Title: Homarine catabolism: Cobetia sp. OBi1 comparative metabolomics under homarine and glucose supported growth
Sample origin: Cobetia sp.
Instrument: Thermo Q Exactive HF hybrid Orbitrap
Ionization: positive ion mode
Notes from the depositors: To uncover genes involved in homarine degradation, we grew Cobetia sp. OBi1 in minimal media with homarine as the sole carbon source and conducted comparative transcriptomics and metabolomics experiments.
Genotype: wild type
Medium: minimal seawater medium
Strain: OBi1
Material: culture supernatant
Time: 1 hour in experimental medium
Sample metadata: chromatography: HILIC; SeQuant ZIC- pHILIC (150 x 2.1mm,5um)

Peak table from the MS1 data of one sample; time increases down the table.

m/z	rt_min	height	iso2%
548.976	13.32	3.8e4	-
558.887	13.32	1.8e4	-
91.030	13.33	7.4e4	-
347.016	13.33	4.2e4	-
268.947	13.33	3.0e4	-
130.159	13.40	2.0e5	-
95.061	13.40	1.1e5	-
351.938	13.46	3.8e4	-
300.977	13.46	2.4e4	-
95.061	13.48	1.2e5	-
437.926	13.48	2.4e4	-
290.975	13.48	2.3e4	-
106.053	13.49	3.1e4	-
400.887	13.49	2.6e4	-
418.894	13.49	1.9e4	-
84.064	13.51	1.6e5	-
72.082	13.51	1.3e5	-
375.938	13.51	5.8e4	-
186.944	13.51	3.4e4	-
113.108	13.52	1.2e5	-
122.007	13.52	9.7e4	-
297.960	13.52	4.9e4	-
274.994	13.52	3.8e4	-
181.031	13.52	3.7e4	-
162.929	13.52	3.0e4	-
374.904	13.52	3.0e4	-
335.945	13.52	2.8e4	-
202.922	13.52	2.4e4	-
301.068	13.52	2.3e4	-
195.975	13.52	2.2e4	-
212.986	13.52	2.2e4	-
453.903	13.52	2.0e4	-
280.984	13.54	4.9e4	-
370.983	13.54	4.7e4	-
208.935	13.54	2.0e4	-
273.960	13.55	2.1e4	-
257.968	13.57	2.1e4	-
219.983	13.57	2.0e4	-
74.061	13.59	8.6e4	-
256.984	13.59	4.2e4	-
311.945	13.59	2.9e4	-
348.962	13.64	2.6e4	-
180.109	13.64	2.2e4	-
95.025	13.65	9.6e4	-
223.945	13.65	3.2e4	-
180.895	13.65	1.9e4	-
240.957	13.67	3.8e4	-
239.923	13.67	2.3e4	-
444.950	13.67	2.2e4	-
84.064	13.68	1.5e5	-
224.979	13.70	7.7e4	-
164.921	13.70	6.6e4	-
449.905	13.70	2.6e4	-
358.873	13.70	2.2e4	-
113.108	13.71	1.4e5	-
297.049	13.71	2.3e4	-
100.076	13.78	1.5e5	-
118.087	13.79	1.3e5	-
217.007	13.79	4.0e4	-
268.993	13.79	2.4e4	-
134.967	13.79	1.8e4	-
61.040	13.81	1.8e5	-
236.052	13.81	1.8e4	-
195.025	13.82	3.8e4	-
353.917	13.82	2.0e4	-
276.975	13.84	3.0e4	-
184.949	13.84	2.2e4	-
92.071	13.86	4.2e4	-
115.123	13.87	8.6e4	-
142.939	13.90	1.1e5	-
257.092	13.90	3.0e4	-
381.038	13.90	2.0e4	-
401.869	13.92	2.3e4	-
84.064	13.93	1.8e5	-
130.159	13.93	1.7e5	-
183.965	13.93	4.6e4	-
451.885	13.93	3.3e4	-
349.118	13.93	2.3e4	-
417.847	13.93	1.9e4	-
310.959	13.93	1.8e4	-
262.888	13.95	5.1e4	-
292.942	13.97	5.2e4	-
221.008	13.97	3.7e4	-
257.933	13.98	3.9e4	-
137.983	14.00	1.1e5	-
246.021	14.00	3.5e4	-
448.909	14.00	2.9e4	-
369.947	14.00	2.8e4	-
236.985	14.00	1.9e4	-
472.872	14.00	1.9e4	-
366.910	14.01	3.9e4	-
301.049	14.01	2.2e4	-
350.932	14.01	2.1e4	-
712.953	14.01	2.0e4	-
74.061	14.03	8.0e4	-
593.004	14.03	3.7e4	-
707.998	14.03	2.8e4	-
680.876	14.03	2.5e4	-
248.022	14.05	1.4e5	-
450.888	14.05	1.0e5	-
